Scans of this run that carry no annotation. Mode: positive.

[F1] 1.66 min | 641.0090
strong (>30%): 602.016 573.461 455.993 453.999 404.767 363.346 325.952 279.967 215.144 210.927

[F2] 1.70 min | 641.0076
strong (>30%): 641.016 602.027 489.189 468.914 442.437 424.941 409.136 299.188 285.957 282.975

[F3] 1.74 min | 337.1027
strong (>30%): 337.104
medium (5-30%): 335.221 335.154 241.076
weak (<5%): 331.223 264.123 243.909 213.047 175.962 139.074

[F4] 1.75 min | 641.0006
strong (>30%): 641.003
medium (5-30%): 600.890 593.464 588.436 578.365 560.263 519.056 515.431 412.922 393.972

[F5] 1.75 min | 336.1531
strong (>30%): 331.222 313.213 312.095 309.134 244.953 243.026 212.061 197.015 196.967 188.917

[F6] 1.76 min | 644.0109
strong (>30%): 644.015
medium (5-30%): 642.022 641.513 640.998 602.004
weak (<5%): 505.924 504.444 436.169 273.957 261.917

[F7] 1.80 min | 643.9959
strong (>30%): 641.011 557.056
medium (5-30%): 602.008 564.968 564.900 504.121 480.588 429.941 346.752 246.921

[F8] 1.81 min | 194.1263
strong (>30%): 190.988 180.004 177.042 151.055 136.083 136.051 135.048 131.043 109.961 86.102

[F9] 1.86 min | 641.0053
strong (>30%): 641.001 602.024 365.850 337.195 289.983
medium (5-30%): 491.849 439.973 331.220 316.907 230.927

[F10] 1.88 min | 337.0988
strong (>30%): 335.228 335.171 328.869 314.909 261.119 248.150 214.955 175.060 145.064 109.029

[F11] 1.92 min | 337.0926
strong (>30%): 335.195 331.205 319.893 313.195 289.957 262.116 231.898 204.074 186.012 130.072

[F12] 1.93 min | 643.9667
strong (>30%): 641.499 641.007 622.244 602.015 568.181 411.978 394.833 331.222 271.917
medium (5-30%): 238.941

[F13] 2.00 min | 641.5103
strong (>30%): 602.024 563.998 372.897
medium (5-30%): 540.293 492.714 483.390 472.414 469.954 459.982 395.967

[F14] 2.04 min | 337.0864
strong (>30%): 331.213 324.836 308.020 287.210 279.910 267.093 216.090 210.034 129.104 85.033

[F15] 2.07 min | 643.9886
strong (>30%): 641.504 641.015 640.780 617.973 602.018 582.007 559.851 512.938 497.081 490.109

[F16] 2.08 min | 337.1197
strong (>30%): 335.160 331.218 315.230 295.990 267.036 175.094 140.112 103.061 98.105
medium (5-30%): 257.015

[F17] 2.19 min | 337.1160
strong (>30%): 330.093 313.210 307.060 257.121 241.041 218.996 217.999 157.136 145.061 132.092

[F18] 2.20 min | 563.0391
strong (>30%): 293.013
medium (5-30%): 557.988 520.211 441.033 363.010 337.211 311.020 294.005 271.025 239.923

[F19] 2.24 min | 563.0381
strong (>30%): 293.015
medium (5-30%): 524.934 473.987 345.005 295.151 295.014 294.016 290.019 271.035 215.152

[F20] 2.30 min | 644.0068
strong (>30%): 644.010
medium (5-30%): 641.015 602.267 561.564 536.106 511.418 508.512 458.864 338.337 259.038

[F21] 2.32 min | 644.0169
strong (>30%): 641.487 616.659 602.016 539.600 453.395 395.131 384.986 358.937 345.158 177.053

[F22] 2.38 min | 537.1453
strong (>30%): 389.091 371.082 241.039 223.029 205.020
medium (5-30%): 390.091 372.081 259.051 242.045 224.032

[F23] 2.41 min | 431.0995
strong (>30%): 431.103 271.051
medium (5-30%): 359.960 346.069 272.044 256.022 253.044 235.031 209.075 87.104

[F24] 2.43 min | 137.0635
strong (>30%): 137.063
medium (5-30%): 122.039
weak (<5%): 123.998 120.047

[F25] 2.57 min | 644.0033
strong (>30%): 644.010
medium (5-30%): 641.523 641.003 619.972 565.121 542.651 518.808 480.872 425.844 371.090

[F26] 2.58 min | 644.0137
strong (>30%): 644.012
medium (5-30%): 641.494 641.006
weak (<5%): 604.186 585.102 566.538 554.443 468.689 352.023 300.178

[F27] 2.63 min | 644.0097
strong (>30%): 644.010
medium (5-30%): 640.998 602.023 551.059 517.923 506.988 314.000 237.028 197.071
weak (<5%): 539.960

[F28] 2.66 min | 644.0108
strong (>30%): 644.015
medium (5-30%): 573.631 558.066 537.127 483.463 371.222 369.719 348.985 311.940 266.998

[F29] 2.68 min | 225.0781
strong (>30%): 207.068 175.040
medium (5-30%): 225.080 219.019 208.071 192.042 149.026 147.046 119.052 91.061

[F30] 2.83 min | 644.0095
strong (>30%): 644.014
medium (5-30%): 641.467 602.023 601.984 581.138 513.990 489.597 447.003 378.042 107.053

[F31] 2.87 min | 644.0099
strong (>30%): 644.013
medium (5-30%): 619.912 600.015 551.001 514.006 479.401 463.153 395.038 304.877 116.076

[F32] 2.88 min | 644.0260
strong (>30%): 642.219 641.000 622.024 602.018 582.040 572.496 564.567 496.220 442.284 393.953

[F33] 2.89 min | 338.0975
strong (>30%): 333.693 318.976 279.099 262.082 252.165 230.964 182.084 174.060 164.074 115.090

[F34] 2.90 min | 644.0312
strong (>30%): 641.016 640.983 602.018 572.389 558.754 554.874 533.030 351.355 230.168 185.057

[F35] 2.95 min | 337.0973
strong (>30%): 331.185 311.166 308.987 304.117 221.133 199.137 166.089 163.046 145.032 126.098

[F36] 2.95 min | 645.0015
strong (>30%): 644.998 483.229 464.479 431.923 374.054 341.155 319.143 268.175 222.855 164.017

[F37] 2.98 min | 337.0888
strong (>30%): 335.190 333.260 331.217 307.164 219.082 195.091 185.007 155.127 123.049 99.980

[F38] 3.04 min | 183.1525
strong (>30%): 183.152 159.971 156.140
medium (5-30%): 176.981 159.950 157.134 142.959 105.052 100.083 97.973

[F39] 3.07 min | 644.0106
strong (>30%): 644.010
medium (5-30%): 641.579 641.494 641.005 622.033 620.001 602.026 561.069 511.125 83.025

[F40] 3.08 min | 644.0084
strong (>30%): 644.013
medium (5-30%): 641.501 641.347 640.984 522.560 494.036 141.081
weak (<5%): 566.886 375.095 297.100

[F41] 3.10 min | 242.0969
strong (>30%): 242.098 137.062
medium (5-30%): 232.135 211.075 211.033 197.017 193.064 174.052 170.082 169.012

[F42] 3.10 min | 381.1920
strong (>30%): 381.192 259.134
medium (5-30%): 331.220 260.134 242.093 214.130 200.125 197.110 186.106 185.094

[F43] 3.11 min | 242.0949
strong (>30%): 242.098 137.062
medium (5-30%): 222.092 220.111 214.068 211.031 197.015 179.000 153.070 138.067

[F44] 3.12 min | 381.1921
strong (>30%): 381.192 259.133
medium (5-30%): 341.234 274.073 260.138 258.130 242.102 200.119 198.102 184.090

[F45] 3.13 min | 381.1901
strong (>30%): 259.132
medium (5-30%): 381.195 331.222 310.676 307.168 260.131 259.062 200.134 198.107 186.106

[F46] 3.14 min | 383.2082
strong (>30%): 383.208 259.134
medium (5-30%): 381.197 315.936 313.222 299.089 260.143 258.123 214.135 186.104

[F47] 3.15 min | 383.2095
strong (>30%): 383.211 259.133
medium (5-30%): 381.251 331.214 260.137 258.130 171.090
weak (<5%): 310.098 303.882 186.104

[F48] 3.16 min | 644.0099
strong (>30%): 644.013
medium (5-30%): 641.507 640.990 640.922 604.931 602.020 514.982 481.047 378.848 333.035

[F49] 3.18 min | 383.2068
strong (>30%): 383.205 259.136
medium (5-30%): 351.032 350.027 314.211 282.934 276.925 177.079 126.037 120.993

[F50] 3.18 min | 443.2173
strong (>30%): 267.169 177.057
medium (5-30%): 318.163 268.179 250.147 179.066 159.119 145.035 137.065 117.037

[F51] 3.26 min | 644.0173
strong (>30%): 642.279 603.806 602.023 532.249 528.060 459.054 456.317 412.086 307.998 156.068

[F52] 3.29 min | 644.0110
strong (>30%): 644.011
medium (5-30%): 641.496 598.138 560.170 458.867 357.080 332.203 304.196 262.067 227.174

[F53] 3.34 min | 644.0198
strong (>30%): 644.012
medium (5-30%): 640.399 592.504 567.861 554.122 537.172 532.349 507.060 321.162 209.133

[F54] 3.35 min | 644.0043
strong (>30%): 644.013
medium (5-30%): 641.513 640.997 602.026 593.434 480.895 433.118 358.144 310.070 257.187

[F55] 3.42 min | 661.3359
strong (>30%): 661.331
medium (5-30%): 659.318 602.027 601.286 437.293 274.988 222.126 194.134 192.111 110.070

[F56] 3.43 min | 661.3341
strong (>30%): 661.330 222.124 194.131
medium (5-30%): 596.962 569.045 546.642 229.153 223.124 220.106 110.071

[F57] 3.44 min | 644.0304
strong (>30%): 641.526 641.012 571.151
medium (5-30%): 571.684 534.462 521.326 504.608 454.809 366.938 366.083

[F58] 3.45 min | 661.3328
strong (>30%): 661.335 222.126 194.132
medium (5-30%): 640.999 640.724 630.683 367.182 280.095 220.113 110.075

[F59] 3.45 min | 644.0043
strong (>30%): 644.010
medium (5-30%): 621.956 602.030 563.656 556.147 550.752 544.791 497.918 462.828 412.120

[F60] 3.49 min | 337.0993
strong (>30%): 332.219 331.225 295.068 271.050 261.269 258.138 212.938 212.082 144.990 93.862

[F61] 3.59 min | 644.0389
strong (>30%): 642.344 634.596 617.899 603.026 602.028 548.083 544.974 522.622 339.009 248.078

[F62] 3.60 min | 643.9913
strong (>30%): 622.013 602.021 518.906 471.897 424.098 349.726 312.107 307.956 244.959 97.032

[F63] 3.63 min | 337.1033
strong (>30%): 337.108
medium (5-30%): 313.208 286.927 269.069 244.740 190.107 183.013 139.027 125.091 123.066

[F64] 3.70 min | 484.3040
strong (>30%): 484.306
medium (5-30%): 449.185 431.233 393.095 381.733 363.189 284.142 264.123 202.132 133.065

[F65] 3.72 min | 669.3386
strong (>30%): 669.337 622.030 423.200
medium (5-30%): 560.651 546.272 545.252 440.220 424.207 406.172 337.109

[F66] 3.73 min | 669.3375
strong (>30%): 669.345 424.203 423.203
medium (5-30%): 667.312 623.026 622.027 474.260 268.874 258.130 146.063

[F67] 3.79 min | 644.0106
strong (>30%): 644.014
medium (5-30%): 602.031 557.502 534.588 489.104 484.189 379.372 332.137 327.130 253.147

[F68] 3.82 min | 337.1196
strong (>30%): 328.081 249.116 243.055 235.031 225.043 168.952 163.119 120.088 119.090 84.085

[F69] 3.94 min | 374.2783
strong (>30%): 355.265
medium (5-30%): 356.271 245.162 147.120 145.106
weak (<5%): 319.244 171.119 161.137

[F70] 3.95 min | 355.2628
strong (>30%): 355.267
medium (5-30%): 337.260 214.173 196.076 185.136 176.166 158.936 149.098 145.105 95.087

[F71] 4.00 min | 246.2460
strong (>30%): 246.247
medium (5-30%): 227.192 223.996 194.944 175.007 148.090 124.089 106.091 102.097 84.955

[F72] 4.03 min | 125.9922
strong (>30%): 84.965
medium (5-30%): 108.049 102.974

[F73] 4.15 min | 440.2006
strong (>30%): 177.058
medium (5-30%): 438.220 422.161 393.344 368.677 367.968 351.091 178.060 145.028 118.035

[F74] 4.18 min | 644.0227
strong (>30%): 644.018
medium (5-30%): 641.006 626.030 600.164 555.303 491.204 465.165 211.022 177.012 162.924

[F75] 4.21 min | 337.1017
strong (>30%): 337.106
medium (5-30%): 331.208 309.179 302.055 287.142 271.091 260.986 240.256 207.940 118.093

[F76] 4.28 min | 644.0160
strong (>30%): 644.009
medium (5-30%): 617.814 552.650 484.658 407.430 277.123 247.148 245.860 228.968 118.001

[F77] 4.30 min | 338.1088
strong (>30%): 338.110 331.210 264.957 163.027
medium (5-30%): 328.143 306.173 296.135 256.159 121.069 95.095

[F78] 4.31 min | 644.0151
strong (>30%): 644.011
medium (5-30%): 641.001 602.010 566.305 527.205 522.434 515.117 424.101 330.101 325.981

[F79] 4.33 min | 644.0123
strong (>30%): 644.016
medium (5-30%): 641.001 602.018 601.433 566.093 555.252 373.972 328.279 131.982 127.091

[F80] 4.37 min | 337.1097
strong (>30%): 337.105
medium (5-30%): 331.210 330.206 325.005 303.089 297.789 237.029 210.891 205.005 143.009

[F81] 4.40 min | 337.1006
strong (>30%): 311.164 304.045 273.043 251.906 235.984 213.995 197.017 170.991 125.023 93.073

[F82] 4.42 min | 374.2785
strong (>30%): 355.258 159.120
medium (5-30%): 356.265 330.153 278.139 207.141 193.129 173.139 135.123 121.104

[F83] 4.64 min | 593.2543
strong (>30%): 573.277 555.270
medium (5-30%): 591.335 571.291 556.275 547.818 493.201 343.158 214.139 125.136

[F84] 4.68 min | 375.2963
strong (>30%): 358.275 357.281 355.268
medium (5-30%): 356.272 339.268 215.184 201.165 136.122 121.105 95.089

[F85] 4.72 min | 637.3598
strong (>30%): 637.356 441.215 440.220 146.064 86.102
medium (5-30%): 275.137 259.143 198.152 170.156 168.142

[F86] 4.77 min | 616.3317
strong (>30%): 558.013 540.001 511.207 455.988 393.976 331.954 267.943 245.943 243.945 190.957

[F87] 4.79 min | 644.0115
strong (>30%): 644.011
medium (5-30%): 610.041 608.650 595.018 471.210 395.474 382.189 353.993 292.105 246.982

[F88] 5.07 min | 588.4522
strong (>30%): 446.335 307.226 304.218
medium (5-30%): 447.339 446.837 308.229 304.719 180.112 171.107
weak (<5%): 305.221

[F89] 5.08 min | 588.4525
strong (>30%): 446.335 307.226 304.218
medium (5-30%): 447.339 446.837 308.230 304.720 180.112 171.107
weak (<5%): 305.220

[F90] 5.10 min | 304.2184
strong (>30%): 304.217
medium (5-30%): 295.209 180.111 171.107
weak (<5%): 283.156 189.116 162.105 159.109 98.981 95.090

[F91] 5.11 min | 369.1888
strong (>30%): 369.194 323.191 283.157 265.151
medium (5-30%): 341.197 335.206 147.108 115.010 98.985 85.034

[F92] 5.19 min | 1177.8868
strong (>30%): 785.593 357.280
medium (5-30%): 786.597 375.290 358.283
weak (<5%): 787.598

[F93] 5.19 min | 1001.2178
strong (>30%): 449.258 415.282 357.280
medium (5-30%): 805.532 805.068 804.571 450.262 433.293 431.248 358.281

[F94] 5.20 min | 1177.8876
strong (>30%): 785.591 357.280
medium (5-30%): 787.602 786.597 375.288 358.284

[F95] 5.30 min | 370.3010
strong (>30%): 370.298 85.035
medium (5-30%): 358.027 357.816 311.223 310.275 289.978 268.262 232.924 148.017

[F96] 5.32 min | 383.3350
strong (>30%): 383.334
medium (5-30%): 366.323 365.329 203.186 201.164 189.163 163.148 147.123 141.023 83.092

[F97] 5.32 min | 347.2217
strong (>30%): 347.223
medium (5-30%): 326.140 323.059 280.960 274.080 269.331 253.151 229.081 208.998 77.008

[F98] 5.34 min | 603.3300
strong (>30%): 584.320 566.314 518.291 299.259 188.096
medium (5-30%): 585.339 567.323 500.287 304.079 206.103

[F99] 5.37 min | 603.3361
strong (>30%): 603.334 566.320 518.294 299.259 188.095
medium (5-30%): 584.318 567.310 300.262 294.072 152.078

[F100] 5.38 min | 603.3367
strong (>30%): 566.307 518.292 300.260 299.260 188.089
medium (5-30%): 584.336 519.299 220.041 206.106 140.074

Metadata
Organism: Homo sapiens
Mass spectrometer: impact
Preparation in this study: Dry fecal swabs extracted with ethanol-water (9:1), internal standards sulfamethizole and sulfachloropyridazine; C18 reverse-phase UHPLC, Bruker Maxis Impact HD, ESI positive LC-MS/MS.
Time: day 0
Method: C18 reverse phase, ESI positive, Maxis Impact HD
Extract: ethanol-water (9:1)
Material: feces
Clinical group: healthy
Study: Malawi Legume Study
